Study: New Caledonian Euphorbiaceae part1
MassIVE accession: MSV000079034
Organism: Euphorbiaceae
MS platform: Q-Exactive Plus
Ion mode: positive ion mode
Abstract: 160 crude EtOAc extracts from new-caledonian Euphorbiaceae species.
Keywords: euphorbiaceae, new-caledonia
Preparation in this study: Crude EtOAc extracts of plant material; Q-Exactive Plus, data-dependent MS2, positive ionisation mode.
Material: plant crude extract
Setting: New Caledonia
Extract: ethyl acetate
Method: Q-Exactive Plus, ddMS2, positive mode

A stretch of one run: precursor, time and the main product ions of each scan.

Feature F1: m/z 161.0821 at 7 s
{54.034,9; 68.050,32; 78.034,5; 79.030,12; 92.050,7; 93.045,61; 95.061,11; 96.045,19; 108.056,8; 111.056,5; 119.061,13; 120.056,89; 121.063,26; 134.072,13; 161.082,100}

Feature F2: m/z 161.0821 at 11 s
{54.034,7; 68.050,34; 79.030,18; 93.045,60; 95.061,9; 96.044,24; 111.056,8; 119.060,10; 120.056,63; 121.064,33; 134.071,9; 136.050,8; 156.088,5; 161.082,100}

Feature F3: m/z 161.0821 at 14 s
{54.035,13; 68.050,32; 79.029,7; 92.050,7; 93.045,58; 95.061,24; 96.045,25; 119.061,22; 120.056,76; 121.063,35; 134.072,11; 161.082,100}

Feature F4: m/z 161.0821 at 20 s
{54.035,9; 57.046,6; 68.050,34; 92.050,8; 93.045,57; 95.061,14; 96.045,8; 111.055,7; 119.061,10; 120.056,83; 121.064,33; 134.071,13; 161.082,100}

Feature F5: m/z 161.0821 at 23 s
{54.035,9; 67.030,7; 68.050,40; 77.945,4; 79.030,8; 92.050,6; 93.045,54; 95.061,19; 96.045,23; 98.107,5; 119.060,23; 120.056,86; 121.063,26; 134.071,19; 161.082,100}

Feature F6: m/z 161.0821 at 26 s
{54.034,7; 65.053,8; 65.055,9; 68.050,36; 79.029,7; 92.050,7; 93.045,56; 95.061,21; 96.045,27; 111.056,7; 119.060,21; 120.056,83; 121.064,20; 134.071,18; 161.082,100}

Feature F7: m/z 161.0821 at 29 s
{54.034,11; 68.050,36; 69.045,6; 79.030,10; 92.050,5; 93.045,65; 95.061,26; 96.045,34; 107.061,5; 107.923,6; 119.060,11; 120.056,98; 121.063,22; 134.072,20; 161.082,100}

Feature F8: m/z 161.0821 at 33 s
{54.035,10; 57.889,4; 67.030,6; 68.050,34; 79.030,5; 92.050,5; 93.045,53; 95.061,22; 96.045,17; 100.081,4; 119.061,22; 120.056,84; 121.064,32; 134.071,24; 161.082,100}

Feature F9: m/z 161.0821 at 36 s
{54.034,7; 68.050,56; 69.045,6; 79.029,8; 89.968,5; 92.050,5; 93.045,73; 95.061,11; 96.044,21; 111.055,11; 119.060,28; 120.056,89; 121.063,27; 134.071,23; 161.082,100}

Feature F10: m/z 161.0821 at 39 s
{54.034,12; 68.050,42; 79.030,8; 92.050,7; 93.045,60; 95.060,20; 96.045,28; 111.056,6; 119.060,9; 120.056,79; 121.063,32; 134.071,10; 161.082,100}

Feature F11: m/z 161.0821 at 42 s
{54.034,15; 66.034,5; 67.030,3; 68.050,34; 69.045,8; 79.030,6; 92.050,7; 93.045,60; 95.061,21; 96.045,21; 103.947,3; 105.873,4; 107.060,5; 111.055,7; 119.061,15; 120.056,62; 121.064,26; 134.071,17; 161.082,100}

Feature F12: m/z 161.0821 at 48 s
{54.035,11; 66.034,3; 67.030,6; 68.050,31; 69.045,7; 79.030,15; 92.050,8; 93.045,64; 94.053,3; 95.061,18; 96.045,23; 107.061,3; 108.056,8; 111.056,9; 119.061,18; 120.056,89; 121.064,28; 134.071,19; 161.082,100}

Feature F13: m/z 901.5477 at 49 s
{69.069,4; 473.191,5; 499.211,25; 500.210,5; 501.235,4; 517.221,22; 518.226,7; 527.206,5; 529.221,24; 530.225,6; 535.233,6; 545.216,100; 546.219,25; 555.200,8; 563.226,4; 573.211,27; 574.214,7; 605.237,12; 606.240,3}

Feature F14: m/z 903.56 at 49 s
{69.070,7; 485.234,10; 499.213,16; 500.217,27; 501.227,9; 515.247,10; 517.223,14; 518.227,21; 519.232,7; 529.222,14; 530.227,24; 531.238,32; 532.246,7; 545.218,55; 546.221,100; 547.224,30; 556.205,8; 559.234,12; 573.212,13; 574.216,28; 575.219,9; 606.242,12}

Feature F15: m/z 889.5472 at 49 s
{69.070,9; 477.186,12; 487.213,12; 504.214,6; 505.223,39; 506.229,9; 517.224,15; 523.237,14; 533.218,100; 534.221,23; 543.205,6; 550.217,8; 551.228,28; 552.235,14; 561.213,25; 562.217,6; 565.244,7; 579.225,7; 593.239,33; 594.241,8; 611.250,27; 612.254,9}

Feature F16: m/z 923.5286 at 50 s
{523.211,3; 551.206,100; 552.209,23; 569.218,6; 585.211,5; 586.219,4; 595.195,21; 596.199,5; 601.245,4; 627.219,5; 645.232,9}

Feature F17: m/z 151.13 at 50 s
{61.011,32; 69.935,20; 70.942,10; 72.938,6; 88.953,4; 100.010,6; 106.053,9; 108.017,11; 109.015,30; 110.047,4; 120.941,12; 124.039,9; 125.046,4; 128.971,31; 132.102,4; 134.048,45; 135.104,10; 135.928,5; 138.951,5; 139.017,4; 146.982,44; 151.131,100}

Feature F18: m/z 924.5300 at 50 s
{523.210,4; 551.206,100; 552.209,62; 553.212,9; 569.216,7; 570.216,5; 585.215,4; 586.217,6; 595.195,18; 596.199,13; 601.244,4; 602.241,3; 645.231,7; 646.236,5}

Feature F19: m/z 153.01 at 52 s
{61.011,17; 63.007,14; 71.930,9; 72.938,10; 79.022,52; 90.948,6; 101.014,33; 109.011,59; 110.009,5; 111.968,5; 114.003,10; 118.016,11; 122.942,10; 123.008,100; 124.006,7; 130.966,10; 132.014,6; 137.928,7; 139.000,5; 141.016,15; 148.977,16; 150.951,10}

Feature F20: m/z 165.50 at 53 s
{61.011,5; 62.019,46; 78.014,4; 79.022,90; 81.017,3; 105.981,9; 113.989,4; 114.986,100; 115.984,8; 123.991,60; 124.989,6; 132.924,3; 134.920,13; 144.988,10; 150.951,44; 152.930,4}

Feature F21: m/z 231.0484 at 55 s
{61.011,9; 85.980,100; 114.092,85; 115.095,5; 131.118,12; 148.970,6; 150.951,7; 152.946,4; 158.064,6; 170.958,4; 201.105,4; 213.160,8; 214.144,4; 231.048,21}

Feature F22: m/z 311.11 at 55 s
{61.011,5; 115.037,22; 136.062,100; 137.058,4; 150.951,4; 152.951,4; 222.969,4; 311.110,71}

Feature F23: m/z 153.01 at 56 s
{61.011,17; 63.007,10; 63.998,4; 72.938,5; 79.022,56; 93.033,4; 101.014,31; 107.049,10; 109.011,60; 110.019,6; 111.044,7; 114.003,9; 118.016,14; 122.942,14; 123.008,100; 124.006,7; 125.060,8; 132.013,8; 137.928,9; 139.000,5; 141.016,17; 150.951,12}

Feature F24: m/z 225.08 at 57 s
{61.011,26; 62.019,29; 64.015,8; 71.930,5; 79.055,4; 90.948,4; 91.055,6; 95.049,8; 107.049,6; 119.049,13; 137.012,24; 138.012,4; 146.996,13; 147.044,19; 150.951,4; 151.039,6; 155.022,13; 165.007,100; 166.007,13; 175.039,10; 179.954,5; 183.017,14}

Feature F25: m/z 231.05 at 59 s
{55.055,5; 61.011,3; 85.980,100; 101.060,4; 114.091,99; 115.095,4; 131.118,20; 148.970,7; 213.160,13; 214.144,6; 231.048,21}

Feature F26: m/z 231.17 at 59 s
{55.055,5; 84.972,3; 85.980,100; 101.060,4; 114.091,95; 115.095,5; 131.118,19; 148.970,7; 213.159,11; 214.143,5}

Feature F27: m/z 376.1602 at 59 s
{85.029,43; 97.028,11; 107.049,3; 119.049,24; 127.039,9; 135.044,23; 137.060,22; 145.049,7; 147.044,100; 148.047,3; 149.059,19; 151.075,10; 167.070,40; 177.054,3; 179.070,53}

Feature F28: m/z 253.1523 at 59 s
{61.011,8; 62.019,2; 63.998,6; 78.014,1; 79.022,1; 131.951,1; 132.961,2; 147.045,1; 148.955,3; 150.950,1; 150.971,1; 166.966,1; 174.951,2; 176.950,2; 178.946,1; 179.954,1; 192.962,17; 193.964,1; 194.960,1; 221.060,2; 235.142,1; 253.152,100}

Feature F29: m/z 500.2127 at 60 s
{65.079,10; 137.060,100; 138.063,9; 283.979,17; 339.105,10; 343.997,4}

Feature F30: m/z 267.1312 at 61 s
{61.011,4; 62.019,9; 65.077,3; 73.047,6; 79.022,5; 91.058,8; 136.062,4; 144.947,24; 153.100,100; 154.103,4; 188.937,5; 206.946,3; 208.091,7; 218.082,5; 239.147,4; 250.107,12; 267.131,58}

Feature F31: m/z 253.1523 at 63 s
{61.011,22; 62.019,4; 78.014,2; 79.022,5; 85.029,1; 121.065,2; 132.961,6; 148.956,7; 150.951,2; 174.952,5; 176.951,2; 178.947,3; 179.954,2; 192.962,35; 193.065,2; 193.963,5; 194.961,2; 221.059,6; 225.090,4; 235.142,2; 236.092,5; 253.152,100}

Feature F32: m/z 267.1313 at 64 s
{62.019,9; 73.047,7; 79.022,4; 91.058,11; 144.947,25; 153.100,100; 154.103,5; 188.937,5; 208.092,6; 239.147,4; 267.131,52}

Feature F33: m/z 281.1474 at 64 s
{61.011,1; 64.087,2; 64.090,7; 79.932,1; 108.118,1; 133.028,1; 153.100,18; 167.070,1; 180.961,1; 191.070,3; 207.101,1; 253.049,1; 253.966,1; 281.147,100}

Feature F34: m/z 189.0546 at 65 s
{79.022,1; 114.091,1; 115.095,2; 129.033,16; 130.036,1; 131.049,2; 144.947,1; 146.036,1; 161.060,11; 162.063,1; 189.054,100}

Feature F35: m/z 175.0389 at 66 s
{79.055,5; 91.055,100; 92.058,5; 119.049,59; 120.053,4; 147.044,55; 148.047,4; 175.039,11}

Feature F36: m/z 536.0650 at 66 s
{63.985,55; 137.060,28; 147.044,37; 175.038,13; 177.054,8; 189.054,62; 191.954,41; 203.053,33; 203.070,7; 205.047,100; 207.065,14; 209.965,5; 215.971,5; 220.990,8; 234.990,29; 246.969,16; 277.988,6; 287.972,7; 300.978,5; 319.999,6; 324.096,5; 344.033,9}

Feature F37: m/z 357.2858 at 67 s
{96.081,15; 113.107,5; 114.091,100; 115.095,4; 131.118,34; 209.165,23; 226.191,8; 227.175,97; 228.179,11; 244.202,55; 245.206,5; 322.249,10; 339.275,11; 340.258,34; 341.262,4; 357.286,44}

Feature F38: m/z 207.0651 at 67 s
{79.055,4; 91.055,12; 107.049,3; 119.049,27; 129.034,5; 145.028,11; 147.044,27; 161.060,3; 175.039,13; 177.054,13; 189.054,100; 190.058,10; 207.065,9}

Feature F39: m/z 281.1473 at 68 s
{123.079,1; 153.100,21; 154.103,1; 165.078,1; 207.102,1; 281.147,100}

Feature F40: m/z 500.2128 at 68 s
{137.059,100; 138.063,7; 215.032,4; 247.057,8; 283.979,12; 307.078,7; 339.104,58; 343.997,5}

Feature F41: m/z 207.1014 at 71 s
{91.055,23; 105.070,22; 107.049,8; 109.065,70; 113.024,8; 119.049,27; 119.086,31; 125.060,13; 133.101,37; 143.085,15; 147.044,24; 147.080,100; 148.084,9; 161.096,81; 162.100,8; 175.039,14; 177.055,8; 179.070,8; 189.054,48; 189.091,80; 190.094,8; 207.101,14}

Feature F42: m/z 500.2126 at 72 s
{63.896,6; 63.900,17; 137.060,100; 138.063,10; 283.979,21; 339.105,11; 343.998,6}

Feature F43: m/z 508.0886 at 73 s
{55.935,28; 137.059,25; 150.951,20; 151.039,39; 169.966,19; 195.981,37; 209.962,10; 213.992,57; 220.018,9; 231.984,19; 236.014,20; 237.993,16; 248.012,16; 254.023,21; 262.030,14; 264.008,100; 280.039,18; 306.054,10; 308.033,29; 309.042,16; 324.065,23; 352.059,25}

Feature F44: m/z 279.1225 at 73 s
{61.011,25; 69.034,17; 95.049,30; 108.045,39; 109.065,21; 123.080,36; 126.055,22; 145.101,35; 149.023,67; 153.018,25; 159.116,41; 161.096,22; 169.101,16; 173.096,100; 174.103,29; 175.112,48; 187.112,51; 191.107,17; 197.096,26; 201.091,44; 215.107,42; 233.117,31}

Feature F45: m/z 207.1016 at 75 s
{63.891,8; 91.055,12; 105.070,21; 109.065,71; 111.044,8; 113.024,7; 119.049,11; 119.086,28; 125.060,12; 133.101,39; 143.085,14; 145.101,7; 147.044,9; 147.080,100; 148.084,8; 161.096,81; 162.099,8; 175.039,7; 189.055,8; 189.091,77; 190.094,7; 207.101,11}

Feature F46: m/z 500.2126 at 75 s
{137.060,100; 138.063,6; 283.980,24; 343.997,9}

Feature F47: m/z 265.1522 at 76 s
{61.011,3; 65.021,4; 79.022,3; 81.034,1; 121.028,1; 127.039,2; 139.039,29; 142.950,20; 145.028,3; 155.034,2; 163.040,1; 177.054,11; 185.033,14; 186.940,5; 191.070,1; 204.950,3; 204.966,6; 219.065,3; 221.045,4; 229.049,2; 247.060,3; 265.152,100}

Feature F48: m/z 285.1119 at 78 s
{79.022,5; 114.092,13; 137.060,3; 153.018,4; 161.060,18; 165.070,4; 193.065,6; 221.060,22; 225.091,51; 226.094,6; 238.063,4; 253.086,100; 254.090,16; 270.088,6; 285.111,23}

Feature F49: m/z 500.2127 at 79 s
{64.986,4; 137.060,100; 138.063,6; 283.979,14; 343.998,4}

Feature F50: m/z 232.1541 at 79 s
{55.055,5; 69.070,4; 96.081,4; 101.060,5; 114.091,100; 115.095,6; 132.102,18; 209.961,4; 214.143,27; 215.147,3; 227.971,7}

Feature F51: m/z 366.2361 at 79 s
{266.184,27; 267.187,2; 348.225,1; 366.236,100}

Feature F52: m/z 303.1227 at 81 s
{123.044,7; 137.060,100; 138.063,6; 139.038,3; 147.044,4; 151.039,15; 167.070,10}

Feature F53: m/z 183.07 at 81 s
{95.050,14; 99.044,5; 110.036,6; 123.044,17; 125.060,23; 133.028,100; 134.032,6; 137.060,40; 140.047,5; 155.070,3; 165.055,21; 169.049,6}

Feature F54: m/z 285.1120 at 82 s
{79.022,4; 153.018,3; 161.060,21; 193.065,6; 221.060,24; 222.064,4; 225.091,51; 226.095,6; 238.062,6; 253.086,100; 254.090,18; 270.088,6; 285.111,23}

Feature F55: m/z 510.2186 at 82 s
{69.034,10; 71.050,28; 83.050,8; 85.029,40; 97.029,3; 129.055,14; 151.039,4; 153.055,20; 154.062,3; 167.070,4; 170.057,8; 181.086,8; 185.081,100; 186.085,7; 197.081,6; 209.081,5; 277.106,4}

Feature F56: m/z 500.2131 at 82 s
{137.060,100; 138.063,5; 283.981,12; 317.083,3}

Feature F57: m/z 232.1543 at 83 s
{55.055,5; 69.070,4; 83.050,3; 96.081,5; 101.060,5; 114.092,100; 115.076,3; 115.095,5; 132.102,18; 214.050,4; 214.144,26}

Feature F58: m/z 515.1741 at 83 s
{63.955,15; 63.959,2; 111.044,2; 113.021,1; 123.044,1; 131.049,2; 153.018,2; 153.091,7; 154.094,2; 169.047,2; 171.102,7; 185.042,2; 192.040,2; 206.055,5; 207.063,2; 243.083,2; 331.100,9; 369.116,12; 370.118,2; 436.694,1; 485.125,2; 515.173,100}

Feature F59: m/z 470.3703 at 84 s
{96.081,21; 113.108,9; 114.091,100; 131.118,19; 209.165,49; 226.191,21; 227.175,93; 228.160,17; 228.179,6; 234.086,6; 244.202,50; 322.249,41; 339.275,16; 340.259,49; 341.266,7; 357.286,56; 358.290,9; 435.333,8; 452.359,21; 453.344,31; 454.347,6; 470.370,56}

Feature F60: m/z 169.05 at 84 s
{61.011,11; 79.022,9; 81.034,11; 81.070,5; 90.948,4; 93.034,7; 95.050,4; 109.029,85; 109.065,4; 111.044,15; 123.044,10; 125.060,5; 126.031,24; 127.039,13; 134.920,15; 141.055,100; 142.058,6; 150.951,7; 151.039,23; 152.930,5; 155.034,32; 169.049,94}

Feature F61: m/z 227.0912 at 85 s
{100.112,12; 114.091,13; 121.065,22; 125.060,5; 137.060,9; 139.076,11; 140.047,8; 149.060,17; 152.047,6; 153.054,5; 155.070,10; 166.008,6; 166.062,13; 167.004,17; 167.070,100; 168.074,10; 177.055,35; 178.062,34; 181.050,10; 181.086,25; 195.065,10; 209.081,17}

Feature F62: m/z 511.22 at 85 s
{69.034,10; 71.050,35; 83.050,7; 85.029,44; 129.055,13; 153.054,25; 154.061,4; 167.070,3; 170.057,7; 185.081,100; 186.084,15; 197.081,6; 209.081,5; 277.107,5}

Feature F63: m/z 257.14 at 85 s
{57.034,3; 61.011,6; 89.940,4; 90.948,4; 105.070,7; 133.065,20; 134.956,100; 135.957,3; 137.060,35; 150.951,86; 151.953,3; 152.967,41; 165.091,8; 168.962,20; 178.946,50; 196.956,37}
